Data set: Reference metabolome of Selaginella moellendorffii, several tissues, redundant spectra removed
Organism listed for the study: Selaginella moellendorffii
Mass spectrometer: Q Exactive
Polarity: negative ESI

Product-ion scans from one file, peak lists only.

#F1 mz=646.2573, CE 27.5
high, over 20%: [61.9883]
low, up to 5%: [59.0136]

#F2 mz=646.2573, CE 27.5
high, over 20%: [61.9883]

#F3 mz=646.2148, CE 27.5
high, over 20%: [61.9883]

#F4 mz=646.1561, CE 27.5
high, over 20%: [192.9964,373.0600]
mid, 5 to 20%: [161.0455,179.0564,646.1569]
low, up to 5%: [87.0087,120.0121,143.0459,272.0878]

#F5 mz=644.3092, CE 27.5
high, over 20%: [61.9883]

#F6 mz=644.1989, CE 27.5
high, over 20%: [61.9883]
mid, 5 to 20%: [581.2026]

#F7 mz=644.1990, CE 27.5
high, over 20%: [61.9883]

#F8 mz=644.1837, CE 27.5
high, over 20%: [61.9883]
mid, 5 to 20%: [165.0553,223.0608,419.1346,581.1876]
low, up to 5%: [120.9965,208.0377]

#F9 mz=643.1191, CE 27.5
high, over 20%: [96.9599]

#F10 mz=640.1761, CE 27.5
high, over 20%: [96.9600]
low, up to 5%: [542.2075,640.1834]

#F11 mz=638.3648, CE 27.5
high, over 20%: [99.9257,638.3646]
mid, 5 to 20%: [100.9335,115.9206,277.2170,360.1393]
low, up to 5%: [116.9283]

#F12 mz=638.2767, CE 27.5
high, over 20%: [116.9284]
mid, 5 to 20%: [59.0138,141.0166]
